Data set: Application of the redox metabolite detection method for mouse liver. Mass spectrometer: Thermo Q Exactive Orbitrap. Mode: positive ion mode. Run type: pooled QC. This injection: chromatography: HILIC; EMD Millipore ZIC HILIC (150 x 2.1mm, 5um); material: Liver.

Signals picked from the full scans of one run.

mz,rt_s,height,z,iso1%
376.145,611,7.2e4,-,-
142.050,611,6.1e4,-,-
404.016,611,4.5e4,-,-
428.176,611,3.6e4,-,-
615.153,611,2.8e4,-,-
353.112,613,2.4e5,-,-
511.097,613,1.9e5,-,-
652.053,613,1.8e5,-,-
227.064,613,9.7e4,-,-
184.181,613,6.9e4,-,-
192.050,613,6.4e4,-,-
450.158,613,6.1e4,-,-
280.103,613,5.9e4,-,-
182.058,613,5.0e4,-,-
366.108,613,4.1e4,-,-
374.063,613,4.1e4,-,-
143.040,613,4.0e4,-,-
167.154,613,3.9e4,-,-
240.142,613,3.7e4,-,-
179.064,613,3.7e4,-,-
209.154,613,3.6e4,-,-
580.322,613,3.5e4,-,-
324.059,613,3.3e4,-,-
235.056,613,2.8e4,-,-
186.149,613,2.8e4,-,-
394.127,613,2.7e4,-,-
166.086,613,2.5e4,-,-
172.072,615,1.6e5,-,-
191.066,615,1.3e5,-,-
260.053,615,1.0e5,-,-
472.001,615,5.2e4,-,-
214.969,615,4.9e4,-,-
251.034,615,4.4e4,-,-
248.160,615,3.2e4,-,-
158.056,615,3.0e4,-,-
244.191,615,2.6e4,-,-
185.117,615,2.4e4,-,-
231.097,618,1.8e5,-,-
255.008,618,1.5e5,-,-
262.103,618,1.4e5,-,-
236.998,618,7.3e4,-,-
381.079,618,4.5e4,-,-
451.007,618,4.4e4,-,-
276.166,618,4.2e4,-,-
444.332,618,4.0e4,-,-
332.156,618,3.8e4,-,-
157.080,618,3.6e4,-,-
327.078,618,3.6e4,-,-
144.987,618,3.5e4,-,-
293.989,618,3.5e4,-,-
251.047,618,2.9e4,-,-
139.018,620,1.5e5,-,-
196.980,620,6.8e4,-,-
213.048,620,6.2e4,-,-
126.103,620,6.1e4,-,-
284.085,620,3.5e4,-,-
143.107,620,2.7e4,-,-
439.142,622,1.2e5,-,-
156.987,622,6.9e4,-,-
292.114,622,4.2e4,-,-
231.026,622,4.0e4,-,-
153.091,622,3.0e4,-,-
96.957,622,2.7e4,-,-
159.149,622,2.6e4,-,-
393.018,624,2.3e5,-,-
128.954,624,1.9e5,-,-
275.171,624,1.3e5,-,-
697.101,624,7.6e4,-,-
235.092,624,6.7e4,-,-
427.031,624,4.5e4,-,-
719.083,624,4.4e4,-,-
387.010,624,3.9e4,-,-
202.922,624,3.6e4,-,-
144.928,624,3.6e4,-,-
463.147,624,3.6e4,-,-
182.190,624,3.5e4,-,-
169.134,624,3.4e4,-,-
169.122,624,3.4e4,-,-
82.014,624,3.2e4,-,-
121.040,624,3.0e4,-,-
168.123,624,2.9e4,-,-
297.058,624,2.4e4,-,-
251.070,624,2.3e4,-,-
364.121,626,2.5e5,-,-
139.018,626,1.5e5,-,-
299.121,626,1.1e5,-,-
234.077,626,1.0e5,-,-
129.139,626,6.4e4,-,-
436.142,626,4.3e4,-,-
274.990,626,4.0e4,-,-
250.051,626,3.8e4,-,-
180.045,626,3.3e4,-,-
241.049,626,2.9e4,-,-
243.965,626,2.6e4,-,-
262.151,629,1.8e5,-,-
239.014,629,6.6e4,-,-
204.134,629,5.3e4,-,-
490.074,629,5.2e4,-,-
200.165,629,3.3e4,-,-
115.112,629,3.2e4,-,-
185.990,631,1.2e5,-,-
354.139,631,8.4e4,-,-
178.993,631,4.0e4,-,-
176.165,631,3.8e4,-,-
205.035,631,3.4e4,-,-
135.081,631,3.1e4,-,-
154.086,631,3.0e4,-,-
225.196,631,2.8e4,-,-
107.070,631,2.8e4,-,-
116.107,631,2.4e4,-,-
138.091,631,2.3e4,-,-
178.131,631,2.3e4,-,-
157.170,631,2.3e4,-,-
164.008,633,2.3e5,-,-
475.095,633,6.2e4,-,-
120.966,633,3.9e4,-,-
232.170,633,3.1e4,-,-
327.253,633,2.9e4,-,-
512.416,633,2.7e4,-,-
118.069,633,2.4e4,-,-
346.041,635,1.2e5,-,-
424.038,635,5.1e4,-,-
283.045,635,5.1e4,-,-
449.366,635,4.9e4,-,-
305.027,635,4.6e4,-,-
221.077,635,4.0e4,-,-
349.074,635,3.8e4,-,-
265.180,635,3.8e4,-,-
177.958,635,3.8e4,-,-
220.004,635,3.2e4,-,-
667.121,635,3.1e4,-,-
220.133,635,2.8e4,-,-
120.066,635,2.7e4,-,-
218.984,637,1.3e5,-,-
263.124,637,1.2e5,-,-
203.007,637,7.0e4,-,-
283.967,637,6.8e4,-,-
402.056,637,6.6e4,-,-
373.911,637,6.1e4,-,-
145.050,637,6.0e4,-,-
275.934,637,4.1e4,-,-
158.922,637,3.2e4,-,-
186.149,637,3.1e4,-,-
321.952,637,2.8e4,-,-
117.102,637,2.7e4,-,-
262.907,640,1.7e5,-,-
305.001,640,1.5e5,-,-
402.160,640,1.0e5,-,-
74.098,640,7.4e4,-,-
430.862,640,6.5e4,-,-
452.844,640,6.2e4,-,-
424.960,640,6.0e4,-,-
382.865,640,5.4e4,-,-
278.063,640,5.2e4,-,-
395.058,640,4.9e4,-,-
414.884,640,4.4e4,-,-
417.040,640,4.2e4,-,-
354.867,640,4.2e4,-,-
468.389,640,3.7e4,-,-
236.995,640,3.5e4,-,-
195.968,640,3.3e4,-,-
340.268,640,3.1e4,-,-
546.464,640,2.6e4,-,-
493.408,640,2.6e4,-,-
458.848,640,2.4e4,-,-
109.028,642,1.7e5,-,-
306.095,642,1.2e5,-,-
207.005,642,6.6e4,-,-
300.891,642,6.5e4,-,-
316.961,642,5.5e4,-,-
263.052,642,5.5e4,-,-
176.962,642,4.6e4,-,-
335.135,642,4.5e4,-,-
298.993,642,4.5e4,-,-
357.934,642,3.8e4,-,-
526.431,642,3.7e4,-,-
338.076,642,3.7e4,-,-
494.938,642,3.6e4,-,-
229.236,642,3.2e4,-,-
395.893,642,3.1e4,-,-
631.149,644,1.8e5,1,22
357.056,644,1.0e5,-,-
380.858,644,9.2e4,-,-
402.978,644,8.4e4,-,-
653.131,644,5.5e4,-,-
297.916,644,4.5e4,-,-
279.686,644,4.0e4,-,-
436.866,644,3.2e4,-,-
252.123,644,3.1e4,-,-
374.063,644,3.0e4,-,-
305.134,646,1.7e5,-,-
162.113,646,1.4e5,-,-
234.097,646,7.5e4,-,-
208.118,646,6.7e4,-,-
127.039,646,3.3e4,-,-
327.253,646,2.7e4,-,-
125.107,646,2.3e4,-,-
118.086,648,2.5e5,-,-
258.110,648,1.6e5,-,-
276.155,648,1.6e5,-,-
290.135,648,1.3e5,-,-
132.077,648,9.2e4,-,-
310.113,648,8.0e4,-,-
250.086,648,7.6e4,-,-
225.016,648,5.8e4,-,-
252.108,648,5.7e4,-,-
372.952,648,5.6e4,-,-
112.051,648,5.4e4,-,-
230.096,648,4.7e4,-,-
240.096,648,4.7e4,-,-
338.144,648,4.7e4,-,-
244.191,648,3.4e4,-,-
573.060,648,3.3e4,-,-
454.970,648,3.2e4,-,-
324.129,648,3.2e4,-,-
74.060,648,3.2e4,-,-
150.027,648,3.2e4,-,-
177.091,648,3.1e4,-,-
178.123,648,2.8e4,-,-
472.340,648,2.8e4,-,-
198.113,648,2.8e4,-,-
107.070,648,2.7e4,-,-
128.071,648,2.5e4,-,-
308.279,648,2.4e4,-,-
233.149,650,2.6e5,-,-
261.037,650,2.1e5,-,-
527.158,650,1.8e5,1,20
284.197,650,1.7e5,1,17
140.995,650,1.2e5,-,-
335.011,650,1.0e5,-,-
336.105,650,9.5e4,-,-
255.026,650,8.5e4,-,-
290.063,650,6.6e4,-,-
432.988,650,5.8e4,-,-
274.975,650,5.7e4,-,-
325.113,650,4.8e4,-,-
464.912,650,4.7e4,-,-
144.102,650,4.1e4,-,-
442.930,650,3.8e4,-,-
101.060,650,3.5e4,-,-
115.123,650,3.4e4,-,-
151.112,650,3.3e4,-,-
394.352,650,3.2e4,-,-
214.180,650,3.1e4,-,-
179.064,650,2.8e4,-,-
222.113,650,2.5e4,-,-
127.075,650,2.4e4,-,-
252.159,650,2.4e4,-,-
522.203,653,1.3e5,1,20
214.048,653,1.1e5,-,-
139.039,653,7.8e4,-,-
469.050,653,6.5e4,-,-
205.082,653,6.1e4,-,-
308.091,653,4.8e4,-,-
482.997,653,4.7e4,-,-
236.029,653,4.0e4,-,-
121.040,653,4.0e4,-,-
191.011,653,3.9e4,-,-
268.967,653,3.4e4,-,-
391.007,653,2.9e4,-,-
120.066,653,2.9e4,-,-
389.132,655,1.7e5,-,-
181.008,655,1.6e5,-,-
343.040,655,5.7e4,-,-
255.101,655,5.6e4,-,-
97.028,655,5.1e4,-,-
231.011,655,4.9e4,-,-
285.121,655,4.5e4,-,-
364.136,655,2.9e4,-,-
303.047,657,1.0e5,-,-
529.970,657,8.9e4,-,-
74.098,657,4.6e4,-,-
206.067,657,4.2e4,-,-
305.268,657,3.6e4,-,-
216.018,657,3.3e4,-,-
115.075,657,2.8e4,-,-
369.428,657,2.8e4,-,-
611.026,659,2.4e5,1,20
426.991,659,1.6e5,-,-
567.062,659,8.6e4,-,-
291.155,659,7.8e4,-,-
170.129,659,3.0e4,-,-
186.185,659,2.9e4,-,-
173.165,659,2.8e4,-,-
676.041,659,2.5e4,-,-
654.061,661,1.6e5,-,-
139.018,661,1.4e5,-,-
253.118,661,1.2e5,-,-
304.161,661,5.4e4,-,-
580.323,661,4.4e4,-,-
702.985,661,4.0e4,-,-
230.140,661,3.6e4,-,-
188.129,661,2.8e4,-,-
191.066,664,8.1e4,-,-
276.119,664,7.5e4,-,-
570.999,664,5.7e4,-,-
236.076,664,4.1e4,-,-
421.321,664,3.4e4,-,-
220.182,664,2.6e4,-,-
157.122,664,2.6e4,-,-
183.102,664,2.4e4,-,-
250.188,666,5.0e4,-,-
319.113,666,4.1e4,-,-
464.024,666,4.0e4,-,-
240.096,666,3.0e4,-,-
512.415,666,2.6e4,-,-
166.107,666,2.6e4,-,-
180.159,666,2.6e4,-,-
506.006,668,7.0e4,-,-
442.042,668,5.4e4,-,-
305.145,668,4.8e4,-,-
616.050,668,3.6e4,-,-
343.142,668,3.6e4,-,-
132.077,668,3.2e4,-,-
244.191,668,2.9e4,-,-
538.083,668,2.7e4,-,-
122.096,668,2.5e4,-,-
758.568,668,2.5e4,-,-
408.029,670,1.4e5,-,-
727.123,670,1.0e5,-,-
443.038,670,6.1e4,-,-
749.104,670,6.0e4,-,-
402.021,670,5.7e4,-,-
468.389,670,3.4e4,-,-
232.169,670,3.3e4,-,-
251.047,670,2.9e4,-,-
624.094,672,9.6e4,-,-
668.059,672,5.0e4,-,-
167.107,672,3.9e4,-,-
347.167,672,3.8e4,-,-
143.107,672,3.6e4,-,-
178.036,672,3.4e4,-,-
180.044,672,3.3e4,-,-
463.147,672,3.2e4,-,-
357.283,672,3.2e4,-,-
185.117,672,3.1e4,-,-
102.091,672,3.0e4,-,-
280.105,672,3.0e4,-,-
380.337,672,2.9e4,-,-
120.044,672,2.9e4,-,-
372.545,675,2.1e5,2,31
766.064,675,1.2e5,1,31
646.077,675,1.2e5,-,-
162.113,675,9.5e4,-,-
74.098,675,6.7e4,-,-
611.184,675,5.0e4,-,-
109.028,675,4.2e4,-,-
375.115,675,4.1e4,-,-
339.058,675,3.9e4,-,-
294.227,675,3.7e4,-,-
200.165,675,3.5e4,-,-
123.117,675,3.4e4,-,-
622.034,675,3.3e4,-,-
169.086,675,3.0e4,-,-
82.675,675,2.9e4,-,-
145.050,675,2.8e4,-,-
139.075,675,2.7e4,-,-
84.044,675,2.5e4,-,-
543.049,677,1.3e5,-,-
521.067,677,1.2e5,-,-
333.058,677,1.2e5,-,-
306.094,677,1.0e5,-,-
104.110,677,9.8e4,-,-
205.118,677,9.1e4,-,-
298.992,677,8.8e4,-,-
565.031,677,7.7e4,-,-
340.010,677,7.7e4,-,-
360.996,677,7.0e4,-,-
104.112,677,5.7e4,-,-
319.161,677,5.6e4,-,-
271.105,677,5.0e4,-,-
513.023,677,4.7e4,-,-
424.960,677,4.5e4,-,-
227.115,677,4.3e4,-,-
177.055,677,4.2e4,-,-
140.995,677,4.2e4,-,-
265.180,677,4.0e4,-,-
260.053,677,3.9e4,-,-
182.190,677,3.5e4,-,-
74.060,677,3.5e4,-,-
444.332,677,3.5e4,-,-
326.983,677,3.3e4,-,-
253.180,677,3.3e4,-,-
190.050,677,3.2e4,-,-
220.133,677,3.1e4,-,-
200.201,677,2.3e4,-,-
746.095,679,1.5e5,-,-
449.077,679,1.2e5,-,-
402.978,679,9.2e4,-,-
277.103,679,6.6e4,-,-
105.104,679,5.4e4,-,-
187.000,679,4.6e4,-,-
124.040,679,4.0e4,-,-
409.139,679,4.0e4,-,-
351.068,679,3.3e4,-,-
175.133,679,3.2e4,-,-
379.084,679,3.1e4,-,-
104.078,679,2.9e4,-,-
313.064,681,4.4e4,-,-
431.102,681,4.2e4,-,-
